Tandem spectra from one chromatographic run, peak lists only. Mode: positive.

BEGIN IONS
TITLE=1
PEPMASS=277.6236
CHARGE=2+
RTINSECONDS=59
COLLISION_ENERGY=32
70.0655 4
84.0445 58
84.0813 4
85.0488 3
102.0551 26
110.0718 12
112.1132 3
114.0553 2
124.9923 2
130.0501 68
131.0544 3
148.0606 100
149.0645 6
156.0782 4
168.0667 5
168.1004 3
195.0799 3
196.0620 3
213.0871 3
214.0679 7
214.1089 3
218.0650 3
232.1207 4
241.0818 17
248.9931 3
259.0915 19
260.0759 10
341.1841 3
END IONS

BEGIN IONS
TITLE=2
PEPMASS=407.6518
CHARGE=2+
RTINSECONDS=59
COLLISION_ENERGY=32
60.0811 3
85.0285 12
88.0391 2
110.0714 4
145.0495 6
159.0764 8
187.0723 2
204.1232 100
205.1272 6
END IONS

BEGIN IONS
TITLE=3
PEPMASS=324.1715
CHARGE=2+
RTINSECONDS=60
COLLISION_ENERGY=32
55.0545 8
72.0809 100
73.0844 3
84.0444 5
84.0808 12
102.0551 8
110.0717 10
129.1024 49
130.0504 3
147.0768 4
156.0780 3
176.0817 4
186.1236 13
201.1235 25
217.0820 4
221.1038 14
229.1191 11
234.1098 12
249.0981 13
297.1560 3
315.1656 4
384.1917 5
402.1979 5
419.2250 26
420.2293 4
530.2578 6
548.2690 15
549.2687 3
END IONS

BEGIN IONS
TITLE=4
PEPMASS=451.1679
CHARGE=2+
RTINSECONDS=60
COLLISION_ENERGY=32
70.0287 5
84.0443 9
87.0554 9
88.0395 33
99.0551 7
106.0502 24
110.0717 44
114.0550 4
141.0662 14
159.0766 100
160.0798 4
187.0713 34
217.0812 6
253.0940 20
332.1017 4
343.1289 5
349.1248 6
350.1125 6
368.1201 5
385.1387 4
442.1626 5
442.6560 6
482.1591 6
486.1954 4
668.2214 5
698.2263 7
715.2708 10
796.2858 4
END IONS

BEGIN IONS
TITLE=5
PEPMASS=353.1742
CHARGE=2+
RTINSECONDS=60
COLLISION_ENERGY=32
56.0498 20
74.0601 93
84.0445 54
84.0809 33
101.0711 12
102.0551 21
129.1024 100
130.0500 21
140.0707 31
147.0766 25
159.0764 8
168.0654 19
185.0923 18
203.1028 77
213.0869 8
218.1132 15
231.0976 32
240.1342 31
311.1703 8
313.6432 8
329.1823 14
346.2093 13
353.1742 14
440.2139 11
457.2401 11
475.2519 45
476.2539 8
604.2928 10
END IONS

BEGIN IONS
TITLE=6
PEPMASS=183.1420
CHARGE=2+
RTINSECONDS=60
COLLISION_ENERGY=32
58.0655 39
61.0287 20
69.0336 80
70.0653 76
72.0809 19
83.0491 21
84.0811 62
85.0287 34
87.0442 16
97.0287 26
98.0965 56
99.0444 25
103.1231 27
105.9348 19
111.0445 30
112.1124 100
126.6076 29
129.0554 36
129.1387 66
130.9821 18
136.9312 16
138.0924 17
144.9981 27
147.6130 22
150.9652 22
154.9414 15
158.0809 21
176.0920 24
END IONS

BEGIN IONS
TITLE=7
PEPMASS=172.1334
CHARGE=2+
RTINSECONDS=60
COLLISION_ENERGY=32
70.0653 11
71.0688 8
80.9451 4
116.0708 8
116.9664 4
125.0712 19
126.0745 100
126.1280 6
127.0583 4
130.9819 3
144.0849 2
144.9975 3
154.9414 2
158.0172 5
159.0134 16
159.9847 3
172.1322 18
END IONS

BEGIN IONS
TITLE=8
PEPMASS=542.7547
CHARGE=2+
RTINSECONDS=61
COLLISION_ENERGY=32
83.0609 6
84.0446 33
84.0809 29
101.0713 21
102.0552 7
110.0714 58
129.0670 6
129.1024 48
195.0773 10
212.1027 12
213.0881 7
218.1486 13
225.0990 6
240.0902 14
241.0832 13
258.1096 10
489.2259 7
489.7246 8
498.7303 8
511.7346 8
520.2498 47
520.7573 21
525.2340 10
525.7262 12
533.7495 60
534.2437 100
534.7429 34
542.7542 62
END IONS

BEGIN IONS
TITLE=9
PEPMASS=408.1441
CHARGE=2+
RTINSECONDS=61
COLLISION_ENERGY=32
70.0288 4
84.0442 10
85.0280 8
88.0398 20
99.0552 9
110.0717 42
113.0718 6
114.0546 7
130.0501 5
141.0660 20
142.0484 5
159.0766 100
187.0724 28
204.1227 36
205.1272 29
235.0792 4
253.0923 23
271.0996 5
350.1010 5
350.6326 6
368.1213 10
399.1599 9
483.1450 8
514.1874 5
518.1626 4
611.2048 4
628.2235 5
629.2174 18
END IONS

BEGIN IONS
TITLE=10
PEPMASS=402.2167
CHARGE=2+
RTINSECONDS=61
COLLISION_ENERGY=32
72.0808 4
84.0446 17
84.0809 43
88.0396 10
101.0708 7
102.0558 6
110.0718 15
129.1025 100
159.0769 11
187.1079 15
195.1156 6
204.1344 14
222.1235 8
239.1531 5
240.1339 27
258.1471 5
315.1643 6
336.1558 5
348.1545 6
355.1627 8
366.1641 6
384.6981 8
393.2109 59
393.7133 23
402.2206 30
454.2300 5
508.7415 9
546.2926 6
END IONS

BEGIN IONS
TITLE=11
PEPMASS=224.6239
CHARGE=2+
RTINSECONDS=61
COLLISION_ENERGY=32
60.0446 6
72.0809 42
84.0809 52
88.0394 27
99.0917 5
101.1077 8
127.0868 31
129.1024 64
130.0864 28
142.0865 22
147.1130 38
152.0708 22
169.0978 9
170.0803 5
172.1024 8
186.1005 6
187.1080 100
188.1124 7
199.1073 6
207.0352 7
207.1048 17
208.0329 9
216.1347 14
227.0417 57
228.0220 9
229.0082 7
234.1451 72
235.1473 6
END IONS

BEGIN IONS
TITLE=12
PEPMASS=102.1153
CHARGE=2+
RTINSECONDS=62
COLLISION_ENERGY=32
56.0499 26
56.9653 3
57.0338 5
57.0576 24
58.0654 36
59.0687 2
60.0447 59
60.0809 4
70.0651 4
71.0731 100
71.5750 9
71.9521 9
72.0809 45
74.0601 5
84.0443 8
84.0810 18
84.9598 84
85.0285 34
85.0888 50
85.5900 6
87.0680 20
112.1123 37
129.1392 6
END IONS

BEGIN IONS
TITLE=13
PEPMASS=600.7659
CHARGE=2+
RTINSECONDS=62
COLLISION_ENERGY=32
84.0804 4
88.0390 3
110.0715 28
129.1017 5
141.0668 4
159.0769 14
175.1196 2
187.0714 6
195.0874 3
204.0876 2
253.0919 5
392.7059 8
393.2046 3
404.2350 4
450.2206 4
507.7338 5
519.2487 3
527.7134 2
532.3200 5
536.7154 6
537.2225 2
543.2573 4
543.7509 2
591.7573 8
592.2575 9
600.7675 100
647.3557 6
784.4044 3
END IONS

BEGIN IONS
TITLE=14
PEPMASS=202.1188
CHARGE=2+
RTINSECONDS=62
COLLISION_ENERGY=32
58.0657 7
70.0653 7
72.0808 24
72.9371 5
84.0446 34
84.0810 11
84.9594 6
100.0761 5
112.1125 13
114.0916 10
116.0701 19
129.1380 6
130.9817 8
138.0910 8
140.9857 5
155.9634 10
156.0011 8
156.0661 18
156.1024 10
156.9979 18
158.9965 6
173.9730 100
175.1192 39
177.0080 6
183.1126 26
184.9664 8
191.9860 5
274.1869 15
END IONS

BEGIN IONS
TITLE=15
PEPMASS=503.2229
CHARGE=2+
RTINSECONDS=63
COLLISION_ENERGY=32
84.0443 5
84.0808 15
110.0714 28
110.0974 4
129.1024 22
130.0509 3
131.0815 3
133.0614 3
159.0765 18
167.0932 6
195.0877 8
227.0664 3
242.1124 5
270.1096 8
276.1531 6
314.1365 4
350.6650 3
357.1064 3
424.1945 4
424.6855 3
429.6997 8
430.1972 6
437.2016 3
481.7058 3
494.2254 10
494.7182 7
503.2233 100
736.3246 3
END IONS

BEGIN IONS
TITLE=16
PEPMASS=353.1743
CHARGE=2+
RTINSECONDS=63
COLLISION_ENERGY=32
56.0499 18
74.0600 92
84.0444 51
84.0806 31
102.0550 19
129.1023 100
130.0508 23
135.0028 13
140.0711 36
147.0772 25
168.0664 19
185.0930 20
203.1025 91
218.1144 13
222.1247 9
231.0983 35
240.1321 39
250.9773 15
280.9895 46
313.6402 11
329.1841 17
346.2088 14
353.1755 12
440.2128 13
457.2385 13
458.2281 9
475.2525 55
604.2939 16
END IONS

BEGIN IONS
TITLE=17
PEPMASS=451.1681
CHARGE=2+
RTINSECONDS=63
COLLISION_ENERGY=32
74.1106 5
84.0444 11
84.0809 14
88.0396 25
88.6072 5
91.2894 5
98.0217 5
99.0553 11
106.0493 19
110.0714 45
129.1024 13
141.0655 18
149.8372 5
159.0487 9
159.0764 100
181.1063 6
187.0719 33
217.0822 7
225.1003 5
253.0934 23
332.1031 6
350.1090 6
368.1167 10
716.2581 13
END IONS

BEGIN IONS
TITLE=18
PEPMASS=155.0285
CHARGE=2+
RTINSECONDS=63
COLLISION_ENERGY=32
55.0183 31
56.9650 17
64.9969 16
74.0020 57
83.0072 79
87.0104 6
89.0076 5
92.0123 24
96.0149 13
100.9916 45
101.0071 9
110.0126 58
110.5143 4
110.9754 49
119.0179 44
119.5199 3
128.9861 100
129.0083 4
146.9965 64
147.0212 5
165.0070 20
166.1801 3
173.0114 16
191.0254 7
201.0071 64
201.0474 5
202.0111 4
219.0190 10
END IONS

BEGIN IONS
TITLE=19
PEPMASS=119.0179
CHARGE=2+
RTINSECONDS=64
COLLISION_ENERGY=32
55.0182 16
55.0552 5
56.0499 22
56.0574 6
56.9427 22
56.9651 14
72.0809 36
72.9372 16
73.0284 7
73.0845 100
74.0022 10
74.0601 54
74.9529 18
83.0073 48
90.9479 15
91.0545 14
92.0125 24
100.9322 7
100.9914 21
101.1158 29
102.0552 17
104.9637 6
110.9757 54
128.9860 44
146.9967 21
155.0040 5
165.0074 8
204.6343 5
END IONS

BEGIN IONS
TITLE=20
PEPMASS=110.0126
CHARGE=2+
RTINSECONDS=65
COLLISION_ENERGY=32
55.0182 34
55.0549 13
56.9652 69
64.0966 10
67.0542 11
68.0498 14
68.9971 63
76.9292 11
78.0436 9
82.0653 60
83.0072 21
83.0605 100
92.0122 15
93.0450 65
100.9909 30
128.9859 69
146.9960 47
165.0071 16
END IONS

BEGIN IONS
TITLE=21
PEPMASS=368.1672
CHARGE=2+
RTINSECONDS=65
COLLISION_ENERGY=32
60.0447 100
70.0651 18
84.0446 24
87.0551 15
115.0503 50
116.0708 14
126.0556 31
138.0548 53
157.0615 46
167.0451 15
168.0653 20
175.1189 58
185.0556 31
186.0769 19
202.0824 53
204.0864 73
213.0875 14
222.0963 19
233.9561 14
293.1346 14
304.1616 75
315.6484 26
316.1372 32
350.6484 38
359.1631 47
359.6560 41
433.1986 26
534.2534 59
END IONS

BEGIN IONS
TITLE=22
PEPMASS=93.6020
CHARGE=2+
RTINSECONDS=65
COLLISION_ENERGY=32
53.0391 4
56.0499 2
57.0576 44
57.5592 3
58.0654 18
70.0652 9
71.0731 100
71.5748 7
72.0809 28
84.0808 16
85.0887 17
91.0543 5
112.1122 40
113.1155 3
129.1388 2
END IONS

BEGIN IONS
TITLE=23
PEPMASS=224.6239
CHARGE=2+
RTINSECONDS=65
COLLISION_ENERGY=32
84.0806 5
129.1015 3
147.1123 2
153.0118 3
179.0284 3
187.1067 4
205.0274 3
206.1023 6
207.0329 14
208.0324 21
209.0257 11
210.0116 7
210.9975 3
227.0415 100
228.0220 14
229.0049 11
234.1420 3
END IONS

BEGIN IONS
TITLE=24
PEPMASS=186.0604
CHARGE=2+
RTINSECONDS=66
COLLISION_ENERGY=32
73.0286 8
74.0058 3
84.0445 7
85.0107 4
86.9898 4
96.0445 6
97.0286 9
98.0603 7
126.0551 33
127.0390 4
131.9820 3
136.0620 100
137.0649 5
138.0551 62
142.0633 7
144.0656 33
147.5367 7
154.5441 8
158.0750 3
163.0576 25
163.5584 4
164.0571 3
168.0650 18
168.5415 5
177.5471 26
178.0746 12
250.0925 5
282.0667 5
END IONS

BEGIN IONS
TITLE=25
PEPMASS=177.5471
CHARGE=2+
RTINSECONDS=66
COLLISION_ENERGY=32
58.9953 4
72.9372 9
73.0286 7
85.0111 5
86.9901 4
89.9400 21
90.9480 12
97.0282 5
102.9480 7
104.9638 5
107.9506 11
113.0084 16
115.9559 11
116.9634 12
118.9429 4
125.9618 4
130.9814 6
131.0190 34
132.0203 6
133.9665 23
136.0620 100
137.0637 4
144.9584 4
151.9771 27
159.0143 16
159.0470 5
159.9453 5
163.0179 5
END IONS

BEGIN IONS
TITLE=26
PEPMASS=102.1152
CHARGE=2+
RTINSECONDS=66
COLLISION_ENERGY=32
56.0498 79
57.0337 6
57.0576 22
58.0654 43
60.0447 52
60.0812 3
60.9473 2
71.0731 100
71.5747 6
72.0809 46
74.0237 25
74.0602 17
84.0444 19
84.0808 20
84.9596 13
85.0285 52
85.0637 2
85.0887 50
85.5903 3
87.0677 20
90.0380 2
94.0596 2
112.1122 36
113.1148 2
129.1392 4
END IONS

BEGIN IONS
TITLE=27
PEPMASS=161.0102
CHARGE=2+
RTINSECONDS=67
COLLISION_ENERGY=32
55.0183 20
56.9651 28
72.9372 68
83.0070 59
84.9599 24
89.0073 31
90.9477 23
92.0124 28
92.9916 25
97.0285 32
99.0075 22
100.9913 29
101.9970 99
110.9756 41
111.0020 63
113.0236 58
115.0054 42
116.9634 100
117.0018 29
124.9992 25
128.9857 43
129.0031 31
133.0180 23
134.9747 32
138.0078 33
146.9963 49
158.9958 24
165.0072 59
END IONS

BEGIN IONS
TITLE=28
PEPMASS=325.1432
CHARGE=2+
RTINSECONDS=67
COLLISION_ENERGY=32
70.0654 18
74.0602 20
84.0444 41
88.0394 55
97.0285 74
102.0551 17
112.0874 12
116.0710 20
126.0548 29
129.0666 15
144.0658 97
158.0930 22
171.0755 16
175.1191 75
189.0871 88
199.0667 12
213.0870 12
217.0815 28
252.9564 21
267.6290 16
272.6241 16
286.1540 13
293.1344 15
304.1615 84
316.1390 26
415.1968 24
433.2039 100
434.2055 18
END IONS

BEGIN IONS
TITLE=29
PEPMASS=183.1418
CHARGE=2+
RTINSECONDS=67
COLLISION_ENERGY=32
58.0656 15
61.0287 10
69.0338 38
72.0809 10
80.9451 15
83.0489 10
84.0807 25
85.0282 16
97.0286 10
98.0966 30
98.9558 20
103.1235 13
111.0441 11
112.1119 50
116.9663 100
126.6078 15
128.9855 25
129.0550 13
129.1387 29
138.0914 22
146.9971 15
155.0027 12
155.0567 17
156.6184 10
156.9984 59
165.0079 22
174.9729 11
176.0918 11
END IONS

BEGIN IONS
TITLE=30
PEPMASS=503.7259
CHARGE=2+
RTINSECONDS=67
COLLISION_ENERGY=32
75.0554 11
84.0445 100
84.0808 56
101.0708 36
102.0552 26
106.0500 74
129.0674 17
129.1023 69
145.0611 17
186.0884 23
199.0707 31
200.1383 11
216.0965 20
217.0815 48
226.0823 30
244.0909 15
274.1053 22
369.1639 13
386.6842 12
395.6876 12
408.1849 12
459.1951 11
477.2078 15
485.7193 18
486.2090 11
494.7164 11
611.2852 21
698.3157 15
END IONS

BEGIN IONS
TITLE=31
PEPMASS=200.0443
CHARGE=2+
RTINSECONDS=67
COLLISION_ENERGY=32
56.0499 5
70.0652 4
125.0598 4
127.0391 12
136.0764 3
141.0548 24
153.0549 33
154.0865 5
164.0698 2
170.0813 100
170.1060 3
171.0653 28
182.0800 29
END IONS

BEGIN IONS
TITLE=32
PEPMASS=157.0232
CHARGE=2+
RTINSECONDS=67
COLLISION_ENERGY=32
68.9973 19
111.0078 86
129.0184 3
139.0027 100
END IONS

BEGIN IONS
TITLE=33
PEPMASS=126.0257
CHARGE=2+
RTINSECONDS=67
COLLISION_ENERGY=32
53.0391 5
55.0180 4
55.0551 4
56.0497 6
62.1750 4
66.3034 4
69.0337 9
70.0373 11
70.0654 12
71.0495 6
80.0494 35
81.0338 12
81.0450 10
82.0653 16
84.0445 100
84.0809 20
96.0453 10
98.0602 36
98.0972 5
99.0441 5
108.0123 4
108.0445 93
109.0282 13
126.0247 28
END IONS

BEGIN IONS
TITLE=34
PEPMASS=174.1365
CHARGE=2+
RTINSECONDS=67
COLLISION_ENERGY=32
56.9651 2
61.0287 2
68.9973 20
84.9598 5
87.0078 7
98.0962 2
100.9912 6
111.0079 40
112.1122 2
114.0554 2
115.0027 12
129.0184 97
139.0027 100
146.9966 3
157.0134 21
165.0071 6
END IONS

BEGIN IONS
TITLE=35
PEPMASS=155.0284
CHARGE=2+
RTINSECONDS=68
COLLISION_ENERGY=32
68.9893 67
109.0402 100
110.0714 77
149.4983 62
172.6131 62
281.6719 56
END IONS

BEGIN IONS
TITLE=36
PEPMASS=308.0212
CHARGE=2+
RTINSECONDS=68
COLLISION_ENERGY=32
115.9956 5
125.0010 12
129.0184 14
134.0048 7
135.0020 16
139.0026 8
140.9853 6
144.0075 13
147.0276 6
147.9919 17
149.9896 4
156.9946 19
158.9950 7
167.0099 12
168.9811 3
175.0239 7
179.9998 71
180.5020 6
181.9972 16
186.9917 7
189.0049 49
189.5073 6
191.0036 4
203.0025 4
212.0078 100
212.5093 9
230.9802 6
248.9915 7
END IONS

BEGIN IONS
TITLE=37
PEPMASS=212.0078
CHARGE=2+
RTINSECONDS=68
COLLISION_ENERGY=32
80.0018 10
92.9918 17
101.9968 25
111.0026 8
115.9944 12
122.0124 12
125.0005 41
134.0050 38
135.0022 50
137.0000 9
140.9856 18
144.0075 38
147.9920 59
149.9886 14
156.9973 79
157.4991 8
158.9953 29
166.0026 7
166.9653 8
168.0008 10
170.9943 10
180.0000 100
180.5019 8
181.9968 13
184.9762 7
189.0045 13
230.9826 11
248.9901 13
END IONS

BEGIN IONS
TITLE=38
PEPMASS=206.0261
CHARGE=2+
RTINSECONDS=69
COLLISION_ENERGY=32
69.1227 23
70.0653 22
72.9380 21
85.0285 40
86.0604 52
88.0392 29
90.9479 37
116.0355 30
116.0535 78
116.0713 40
126.0559 48
128.0723 37
132.9588 67
137.5519 24
138.0547 27
139.0036 26
140.0615 34
142.0515 28
146.0457 28
158.0828 24
160.0636 33
165.9948 46
188.0910 100
191.9716 29
END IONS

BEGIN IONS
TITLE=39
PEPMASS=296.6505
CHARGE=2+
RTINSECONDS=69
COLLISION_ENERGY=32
72.0809 10
73.0469 5
84.0807 4
88.0394 4
127.0872 6
129.1024 26
133.0615 4
136.0759 16
142.0861 6
169.0973 3
187.1079 40
188.1118 4
215.1033 4
216.1350 11
265.0193 11
267.0008 4
281.0513 43
283.0304 11
299.0616 100
378.1984 18
379.2000 2
END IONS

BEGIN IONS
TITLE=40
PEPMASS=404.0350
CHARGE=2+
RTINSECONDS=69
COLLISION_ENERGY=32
124.9980 4
129.0188 8
134.0055 5
135.0027 6
139.0033 4
144.0069 6
147.0285 6
147.9923 4
149.9908 2
156.9982 8
158.9975 2
167.0115 3
175.0247 6
179.9998 31
180.5020 4
181.9957 6
186.9917 2
189.0047 30
189.5077 2
191.0037 4
212.0079 100
212.5100 10
248.9939 5
423.0108 3
END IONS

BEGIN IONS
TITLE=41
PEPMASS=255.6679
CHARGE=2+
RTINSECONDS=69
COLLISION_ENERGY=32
58.0654 8
61.0397 17
73.0284 5
84.0445 6
84.0808 24
85.0760 40
99.0438 21
112.1122 100
117.0552 33
121.0287 7
129.1388 67
136.0763 19
163.0174 6
165.0548 34
166.0561 5
174.9726 17
182.0811 90
183.0827 8
209.0067 5
211.1068 4
213.2080 21
225.0846 5
238.1097 5
239.1041 7
247.1533 19
247.6549 6
255.6671 20
298.1333 4
END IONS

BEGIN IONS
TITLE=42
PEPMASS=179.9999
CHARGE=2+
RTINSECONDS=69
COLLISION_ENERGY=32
56.9651 10
80.0020 5
84.0443 5
89.0071 15
92.9915 27
98.0126 6
101.9970 100
102.4989 4
111.0023 68
115.0070 5
115.9936 9
120.0074 5
125.0007 26
129.0179 4
134.0053 22
134.0973 5
135.9917 9
140.9864 9
143.0013 8
144.0650 5
144.9815 4
147.9916 16
158.9974 14
162.0763 11
166.9649 4
177.0071 7
184.9758 23
202.9867 20
END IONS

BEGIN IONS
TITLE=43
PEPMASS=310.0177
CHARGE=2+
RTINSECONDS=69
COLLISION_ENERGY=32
72.0809 42
84.0808 32
118.0864 100
129.0185 12
129.1029 13
136.0025 8
136.9986 8
139.0013 5
146.0035 8
147.0300 5
149.9880 9
158.9940 11
169.0056 7
175.0241 5
180.5016 5
181.0016 8
181.5017 10
181.9965 41
182.4993 5
183.9934 8
190.0067 5
190.5085 8
191.0026 34
212.5090 6
213.0091 8
213.5100 17
214.0045 57
214.5058 9
END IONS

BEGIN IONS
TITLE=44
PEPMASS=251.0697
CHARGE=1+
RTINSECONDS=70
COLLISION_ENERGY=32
55.0182 11
72.0810 21
84.0446 7
84.0813 5
85.0107 6
98.9839 4
105.0004 15
112.0391 6
113.0056 7
116.0166 37
130.0322 16
130.0500 16
144.0115 71
148.0430 35
156.9991 5
162.0224 6
169.1045 9
187.0244 18
187.1143 19
205.0371 5
205.1272 5
215.1088 16
216.0328 100
216.1261 4
233.0705 4
233.1185 23
234.0427 51
251.0693 13
END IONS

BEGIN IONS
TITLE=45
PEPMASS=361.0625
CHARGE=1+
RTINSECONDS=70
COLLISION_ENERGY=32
141.0405 4
152.0088 2
169.0358 100
END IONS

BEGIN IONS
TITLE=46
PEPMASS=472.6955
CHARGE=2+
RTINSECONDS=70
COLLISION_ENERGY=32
70.0652 9
84.0446 2
102.0550 4
112.0869 6
115.0867 3
153.0659 2
158.0923 2
166.1142 7
171.0766 3
175.1191 12
200.1030 2
230.6354 5
331.2203 3
345.6810 2
385.1837 3
400.1886 4
406.1899 2
408.7018 33
409.2024 11
414.7017 14
415.1999 7
423.7071 100
424.2083 32
472.6947 7
END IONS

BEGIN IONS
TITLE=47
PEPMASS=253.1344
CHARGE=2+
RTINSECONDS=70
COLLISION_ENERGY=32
61.0399 100
72.0807 4
84.0814 3
88.0398 2
110.0716 5
129.1025 12
142.0861 2
187.1086 13
216.1348 3
235.1206 5
291.1675 7
END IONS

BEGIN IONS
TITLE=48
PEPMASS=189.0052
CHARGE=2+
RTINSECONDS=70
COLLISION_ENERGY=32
56.9656 3
72.0809 27
80.0021 4
89.0070 6
92.9916 7
101.9970 16
111.0068 19
115.9944 3
116.0703 6
117.0742 5
118.0753 12
125.0011 7
126.0916 3
134.0050 13
135.0022 7
135.9924 3
139.0027 100
140.9868 5
143.0352 3
144.0068 5
147.9916 19
153.0187 3
157.0170 22
158.9968 11
166.9658 3
171.0312 3
184.9751 6
202.9874 3
END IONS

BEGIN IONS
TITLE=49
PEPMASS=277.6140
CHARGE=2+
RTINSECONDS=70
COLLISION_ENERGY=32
56.9652 16
84.0445 100
84.9597 44
98.9752 18
102.0547 28
110.0715 43
114.0550 14
124.9912 99
126.9707 13
130.0502 79
136.0392 16
143.0016 95
148.0605 99
156.0770 25
158.9973 23
161.0121 39
186.9919 20
205.0022 67
205.9862 15
223.0126 39
229.5688 15
241.0815 53
248.9921 80
259.0916 70
260.0855 15
267.0031 25
267.1073 17
269.1046 15
END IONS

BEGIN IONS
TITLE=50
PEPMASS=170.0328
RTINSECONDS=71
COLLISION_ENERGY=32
98.0347 4
99.0378 5
126.0300 7
127.0330 23
139.0026 3
141.0408 23
142.0435 100
152.0089 5
153.0120 59
END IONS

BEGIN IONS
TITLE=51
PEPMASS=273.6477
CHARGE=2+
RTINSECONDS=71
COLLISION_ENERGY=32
72.0808 28
83.0604 4
84.0445 4
84.0808 15
88.0393 16
127.0870 16
129.1023 51
142.0864 14
152.0707 7
158.0826 4
169.0967 7
170.0811 4
187.1080 100
188.1104 7
204.1335 9
215.1033 5
216.1342 4
221.1271 11
222.1246 5
223.1092 4
235.1253 4
239.1513 17
240.1339 18
256.1318 7
314.1823 25
315.1665 40
316.1712 5
332.1945 13
END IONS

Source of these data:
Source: Homo sapiens
MS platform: Thermo Q Exactive HF-X Orbitrap
Preparation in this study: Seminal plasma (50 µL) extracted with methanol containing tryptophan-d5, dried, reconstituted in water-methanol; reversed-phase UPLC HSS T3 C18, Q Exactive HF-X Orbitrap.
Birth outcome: Not-live birth
Material: seminal plasma
Clinical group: low semen quality
Sample: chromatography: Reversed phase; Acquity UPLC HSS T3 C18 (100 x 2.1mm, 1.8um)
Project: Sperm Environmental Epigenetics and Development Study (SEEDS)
